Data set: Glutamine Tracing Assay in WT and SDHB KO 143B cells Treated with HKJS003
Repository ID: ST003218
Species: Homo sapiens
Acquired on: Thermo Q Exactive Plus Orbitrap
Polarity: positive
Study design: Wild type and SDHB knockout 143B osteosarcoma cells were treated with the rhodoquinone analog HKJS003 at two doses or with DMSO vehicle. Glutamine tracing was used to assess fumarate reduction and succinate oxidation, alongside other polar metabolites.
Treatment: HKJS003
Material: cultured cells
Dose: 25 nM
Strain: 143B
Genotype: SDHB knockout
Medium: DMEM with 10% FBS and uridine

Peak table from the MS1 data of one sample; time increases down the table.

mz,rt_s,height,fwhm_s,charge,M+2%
180.067,73,2.5e4,20,-,-
459.326,73,2.4e4,19,-,-
100.040,73,2.4e4,16,-,-
209.165,73,2.3e4,31,-,-
178.114,73,2.3e4,15,-,-
138.055,73,2.3e4,42,-,-
205.137,73,2.2e4,78,-,-
214.180,73,1.9e4,16,-,-
168.139,75,3.0e4,108,-,-
520.333,75,2.8e4,41,-,-
537.377,75,2.3e4,31,-,-
153.066,75,2.2e4,16,-,-
278.248,75,2.0e4,12,-,-
122.081,75,1.8e4,16,-,-
81.045,76,2.3e5,53,-,-
222.149,76,3.2e4,94,-,-
188.130,76,2.9e4,73,-,-
207.018,76,2.3e4,23,-,-
163.076,76,2.1e4,37,-,-
206.191,76,2.0e4,13,-,-
121.088,78,3.2e4,79,-,-
88.079,78,2.5e4,22,-,-
126.055,78,2.4e4,25,-,-
709.515,78,1.9e4,22,-,-
496.421,78,1.9e4,13,-,-
227.164,79,2.8e4,94,-,-
114.055,79,2.4e4,83,-,-
257.150,79,2.3e4,13,-,-
126.078,79,2.0e4,29,-,-
120.056,79,1.8e4,16,-,-
138.103,81,2.6e4,16,-,-
369.384,81,2.4e4,56,-,-
122.085,81,2.3e4,50,-,-
130.139,81,2.0e4,12,-,-
182.118,81,1.9e4,32,-,-
127.062,81,1.8e4,10,-,-
174.113,82,2.4e4,98,-,-
569.501,82,2.4e4,23,-,-
169.097,82,1.9e4,12,-,-
130.180,82,1.9e4,10,-,-
353.207,82,1.9e4,32,-,-
148.994,83,4.3e4,95,-,-
373.121,83,3.1e4,26,-,-
181.122,83,2.6e4,75,-,-
100.040,83,2.5e4,22,-,-
94.046,83,2.3e4,35,-,-
97.065,83,2.1e4,9,-,-
141.066,83,1.9e4,6,-,-
196.133,85,3.1e4,53,-,-
235.081,85,2.5e4,47,-,-
240.171,85,2.4e4,9,-,-
458.348,85,2.3e4,12,-,-
155.107,85,2.0e4,23,-,-
564.359,85,1.8e4,20,-,-
222.112,86,2.4e4,9,-,-
197.129,86,1.9e4,25,-,-
74.095,88,4.3e4,32,-,-
124.059,88,2.6e4,37,-,-
130.174,88,2.4e4,6,-,-
137.108,88,2.0e4,25,-,-
107.967,89,9.9e4,92,-,-
119.049,89,2.7e4,38,-,-
442.125,89,2.2e4,19,-,-
152.082,89,2.2e4,73,-,-
314.269,89,2.2e4,25,-,-
89.073,89,2.1e4,26,-,-
398.265,89,1.9e4,22,-,-
98.985,89,1.8e4,18,-,-
181.134,89,1.8e4,19,-,-
387.137,91,2.7e4,28,-,-
123.092,91,2.3e4,13,-,-
186.185,91,1.9e4,15,-,-
129.139,92,3.1e4,92,-,-
208.133,92,2.9e4,47,-,-
223.169,92,2.4e4,70,-,-
200.165,92,2.4e4,23,-,-
78.956,92,2.2e4,16,-,-
339.264,92,2.1e4,15,-,-
203.184,92,2.1e4,15,-,-
127.073,92,1.8e4,16,-,-
259.191,92,1.8e4,29,-,-
105.045,94,7.9e4,16,-,-
200.201,94,3.7e4,31,-,-
207.070,94,2.6e4,10,-,-
644.494,94,1.9e4,22,-,-
82.066,95,2.7e4,13,-,-
251.185,95,2.7e4,76,-,-
150.078,95,2.2e4,10,-,-
200.238,95,1.9e4,18,-,-
384.158,95,1.8e4,12,-,-
136.062,97,3.8e5,12,-,-
74.099,97,4.9e4,26,-,-
380.223,97,1.9e4,13,-,-
198.186,97,1.8e4,6,-,-
237.196,98,2.4e5,47,1,-
91.055,98,8.9e4,28,-,-
149.060,98,2.7e4,61,-,-
222.112,98,2.7e4,12,-,-
251.201,98,2.5e4,21,-,-
206.154,100,1.2e5,51,-,-
118.091,100,4.6e4,32,-,-
123.941,100,3.4e4,82,-,-
319.055,100,3.1e4,69,-,-
405.200,100,2.9e4,38,-,-
187.108,100,2.1e4,16,-,-
171.157,100,2.0e4,12,-,-
150.113,100,1.9e4,32,-,-
204.088,100,1.9e4,12,-,-
180.130,101,3.1e4,45,-,-
412.189,101,2.8e4,41,-,-
144.102,101,2.5e4,64,-,-
180.067,101,2.4e4,15,-,-
393.298,101,2.1e4,31,-,-
120.056,101,2.0e4,12,-,-
136.062,104,3.6e5,9,-,-
175.090,104,2.5e4,13,-,-
82.066,104,2.5e4,9,-,-
235.081,104,2.4e4,13,-,-
168.102,104,2.2e4,29,-,-
324.217,104,1.8e4,9,-,-
171.186,104,1.8e4,16,-,-
169.097,105,2.3e4,7,-,-
285.181,105,2.2e4,18,-,-
113.060,105,1.9e4,19,-,-
128.954,107,1.8e5,29,-,-
105.045,107,8.2e4,6,-,-
138.103,107,2.5e4,19,-,-
225.173,107,2.4e4,31,-,-
334.303,107,2.3e4,6,-,-
214.253,107,2.3e4,21,-,-
132.081,107,2.1e4,61,-,-
168.113,107,2.1e4,15,-,-
459.326,108,2.2e4,13,-,-
211.181,110,2.5e4,38,-,-
163.112,110,2.4e4,21,-,-
126.055,110,2.3e4,15,-,-
325.274,111,3.7e4,6,-,-
133.099,111,3.2e4,25,-,-
182.165,111,3.0e4,10,-,-
228.123,111,2.5e4,15,-,-
838.560,113,4.3e5,7,1,-
313.274,113,3.3e5,9,1,-
792.576,113,3.1e5,4,1,-
766.563,113,2.2e5,6,-,-
866.591,113,1.4e5,6,-,-
775.548,113,1.3e5,7,-,-
884.544,113,1.2e5,7,-,-
337.274,113,1.0e5,9,-,-
764.546,113,1.0e5,6,-,-
387.290,113,7.2e4,7,-,-
363.289,113,6.4e4,6,-,-
821.533,113,6.3e4,7,-,-
182.191,113,4.5e4,29,-,-
577.520,114,2.2e5,9,1,-
311.258,114,2.0e5,9,1,-
492.324,114,1.8e5,7,1,-
812.544,114,1.8e5,9,1,-
836.545,114,1.7e5,7,1,-
885.548,114,1.2e5,9,1,-
814.560,114,1.2e5,10,-,-
488.356,114,9.8e4,13,1,-
475.298,114,8.9e4,10,-,-
810.528,114,7.7e4,9,1,-
285.243,114,7.5e4,6,-,-
816.577,114,5.9e4,6,-,-
864.573,114,5.3e4,7,-,-
361.274,114,4.5e4,6,-,-
152.017,114,3.1e4,102,-,-
627.535,116,3.8e5,9,1,24
904.591,116,3.8e5,9,1,-
790.563,116,3.2e5,9,1,74
788.546,116,3.0e5,7,1,29
762.529,116,2.6e5,9,1,61
902.575,116,2.5e5,9,1,-
625.520,116,2.4e5,7,1,-
603.535,116,2.1e5,9,1,-
776.554,116,1.4e5,9,1,-
364.342,116,1.2e5,10,-,-
605.551,116,1.2e5,7,-,-
887.563,116,1.1e5,7,1,-
420.293,116,8.3e4,7,-,-
488.326,116,6.8e4,7,-,-
601.519,116,6.2e4,6,-,-
515.413,116,5.1e4,9,-,-
199.217,116,4.9e4,19,-,-
748.527,117,4.1e5,9,1,-
880.589,117,2.2e5,9,1,-
87.510,117,1.7e5,16,-,-
538.520,117,1.6e5,10,-,-
84.619,117,1.6e5,22,-,-
330.246,117,1.3e5,7,-,-
882.601,117,1.3e5,9,1,-
380.337,117,1.0e5,26,-,-
575.504,117,9.6e4,9,-,-
460.294,117,9.5e4,9,-,-
536.504,117,9.2e4,7,-,-
738.506,117,8.2e4,7,-,-
336.311,117,8.0e4,20,-,-
878.571,117,7.8e4,10,-,-
852.557,117,6.2e4,7,-,-
533.443,117,5.5e4,9,-,-
190.050,119,3.8e5,12,-,-
752.559,119,3.1e5,10,1,21
854.569,119,2.7e5,14,1,-
740.522,119,2.2e5,10,1,-
716.523,119,1.9e5,13,1,-
860.617,119,1.7e5,13,1,-
167.034,119,1.6e5,9,-,-
742.538,119,1.5e5,13,1,-
81.506,119,1.5e5,4,-,-
722.510,119,1.5e5,10,1,-
84.396,119,1.5e5,6,-,-
778.576,119,1.2e5,12,-,-
352.230,119,1.0e5,9,-,-
554.176,119,8.2e4,10,-,-
512.416,119,8.2e4,14,-,-
820.584,119,7.9e4,13,-,-
429.373,119,7.6e4,7,-,-
319.284,119,7.4e4,17,-,-
780.589,119,7.4e4,14,-,-
628.195,119,7.4e4,9,-,-
371.101,119,6.8e4,6,-,-
452.395,119,6.4e4,14,-,-
728.558,119,6.1e4,16,-,-
864.645,119,5.9e4,22,-,-
761.516,119,5.8e4,10,-,-
822.599,119,5.7e4,14,-,-
704.555,119,5.1e4,6,-,-
279.159,120,4.0e5,12,1,-
818.605,120,3.3e5,13,1,-
822.636,120,3.1e5,23,1,-
856.584,120,2.9e5,12,1,-
87.176,120,2.1e5,7,-,-
796.583,120,1.6e5,14,1,-
121.029,120,1.1e5,9,-,-
468.390,120,1.1e5,14,-,-
244.191,120,1.0e5,7,-,-
71.086,120,1.0e5,9,-,-
702.541,120,9.9e4,12,-,-
431.384,120,9.2e4,9,-,-
92.509,120,8.5e4,11,-,-
209.154,120,7.9e4,14,-,-
338.342,120,6.8e4,7,-,-
88.289,120,6.5e4,10,-,-
496.421,120,6.0e4,14,-,-
700.527,120,4.2e4,7,-,-
742.575,121,4.4e5,17,-,-
804.554,121,3.3e5,12,1,-
775.603,121,2.8e5,24,-,-
82.956,121,2.5e5,7,-,-
399.251,121,2.3e5,11,-,-
79.841,121,2.0e5,7,-,-
87.398,121,1.9e5,9,-,-
778.538,121,1.8e5,10,-,-
798.597,121,1.8e5,13,-,-
226.180,121,1.4e5,13,-,-
113.133,121,1.1e5,7,-,-
800.578,121,9.4e4,10,-,-
85.399,121,9.0e4,14,-,-
89.618,121,8.7e4,11,-,-
90.066,121,8.6e4,14,-,-
740.557,121,8.4e4,7,-,-
828.552,121,7.4e4,7,-,-
87.511,123,3.9e5,19,-,-
800.616,123,3.2e5,22,-,-
754.538,123,3.1e5,14,1,-
421.317,123,3.0e5,9,-,-
81.393,123,1.8e5,19,-,-
84.284,123,1.4e5,14,-,-
771.572,123,9.7e4,16,-,-
764.559,123,9.1e4,9,-,-
81.171,123,7.6e4,10,-,-
89.954,123,6.9e4,11,-,-
826.594,123,6.0e4,7,-,-
372.244,123,5.8e4,9,-,-
688.526,123,5.7e4,10,-,-
88.065,123,4.6e4,9,-,-
690.543,124,3.9e5,13,1,-
81.506,124,3.0e5,14,-,-
720.551,124,2.5e5,16,1,-
84.397,124,2.5e5,13,-,-
710.551,124,1.7e5,17,-,-
862.632,124,1.6e5,17,1,-
391.342,124,1.5e5,9,-,-
408.368,124,1.3e5,16,-,-
83.067,124,1.3e5,9,-,-
304.176,124,9.4e4,6,-,-
113.060,124,8.6e4,17,-,-
78.280,124,7.9e4,10,-,-
436.400,124,6.9e4,13,-,-
85.842,124,5.8e4,12,-,-
798.562,124,5.3e4,10,-,-
702.508,124,4.9e4,10,-,-
354.091,126,3.5e5,12,1,-
738.575,126,3.4e5,16,1,-
743.578,126,2.2e5,14,-,-
79.841,126,2.2e5,12,-,-
776.582,126,2.2e5,10,-,-
171.138,126,2.0e5,10,-,-
84.732,126,1.8e5,16,-,-
728.523,126,1.5e5,12,-,-
432.238,126,1.3e5,10,-,-
82.732,126,1.3e5,19,-,-
125.000,126,1.2e5,22,-,-
664.528,126,1.2e5,10,-,-
692.523,126,1.1e5,16,-,-
81.617,126,9.9e4,14,-,-
79.953,126,9.7e4,17,-,-
449.349,126,9.4e4,9,-,-
750.620,126,9.0e4,24,-,-
756.589,126,9.0e4,17,-,-
78.504,126,8.2e4,19,-,-
85.846,126,7.6e4,23,-,-
840.643,126,7.5e4,23,-,-
87.623,126,7.3e4,19,-,-
291.253,126,7.0e4,7,-,-
190.144,126,6.5e4,16,-,-
123.117,126,5.2e4,9,-,-
82.956,127,3.0e5,19,-,-
798.634,127,2.4e5,26,1,-
387.180,127,2.1e5,10,-,-
709.548,127,1.9e5,14,-,-
246.152,127,1.9e5,9,-,-
770.567,127,1.8e5,16,-,-
730.574,127,1.7e5,16,1,-
331.227,127,1.6e5,12,-,-
343.227,127,1.5e5,12,-,-
345.275,127,1.5e5,9,-,-
801.619,127,1.5e5,23,1,-
361.237,127,1.4e5,16,-,-
159.065,127,1.3e5,6,-,-
404.207,127,1.2e5,10,-,-
650.440,127,1.1e5,10,-,-
277.200,127,9.6e4,9,-,-
799.603,127,8.2e4,16,-,-
712.558,127,7.9e4,7,-,-
732.486,127,7.7e4,14,-,-
308.280,127,7.6e4,7,-,-
662.512,127,7.5e4,10,-,-
82.952,127,7.5e4,14,-,-
714.543,127,6.3e4,10,-,-
550.351,129,2.5e5,9,1,-
824.650,129,1.2e5,23,-,-
676.455,129,9.8e4,13,-,-
606.449,129,7.7e4,10,-,-
109.102,129,7.4e4,45,-,-
367.132,130,2.5e5,9,-,-
183.078,130,1.7e5,9,-,-
524.299,130,1.6e5,12,-,-
373.237,130,1.4e5,13,-,-
526.315,130,1.4e5,12,-,-
634.481,130,1.3e5,10,-,-
729.591,130,1.0e5,16,-,-
140.011,130,9.9e4,17,-,-
243.183,130,9.9e4,13,-,-
792.624,130,9.7e4,23,-,-
740.585,130,7.4e4,19,-,-
195.138,130,5.0e4,28,-,-
721.591,131,3.0e5,29,1,-
228.196,131,2.0e5,29,-,-
78.175,131,1.8e5,10,-,-
98.985,131,1.2e5,20,-,-
91.055,131,1.1e5,32,-,-
707.592,131,1.0e5,22,-,-
494.361,131,1.0e5,16,-,-
233.154,131,9.6e4,17,-,-
636.496,131,9.6e4,13,-,-
601.335,131,7.3e4,6,-,-
731.606,131,7.0e4,20,-,-
272.131,133,3.7e5,9,-,-
689.559,133,2.4e5,17,1,-
438.298,133,2.1e5,9,-,-
550.387,133,2.0e5,12,-,-
760.221,133,1.5e5,30,-,-
570.356,133,9.9e4,7,-,-
97.065,133,7.7e4,20,-,-
78.286,133,6.8e4,20,-,-
825.654,133,6.4e4,22,-,-
502.293,133,6.2e4,9,-,-
599.319,133,6.2e4,9,-,-
255.159,133,5.4e4,6,-,-
436.355,134,3.7e5,9,1,-
758.222,134,3.2e5,29,-,-
221.154,134,3.1e5,9,-,-
482.325,134,2.4e5,14,1,-
466.329,134,2.4e5,13,1,-
480.309,134,2.3e5,10,-,-
426.358,134,1.9e5,9,-,-
506.361,134,1.7e5,9,-,-
546.356,134,1.5e5,10,-,-
811.667,134,1.4e5,20,-,-
251.164,134,1.2e5,14,-,-
568.340,134,1.2e5,9,-,-
428.374,134,1.1e5,10,-,-
189.069,134,1.0e5,6,-,-
776.608,134,9.3e4,22,-,-
800.652,134,8.1e4,30,-,-
316.321,134,7.3e4,13,-,-
87.624,134,7.2e4,25,-,-
536.373,134,5.5e4,23,-,-
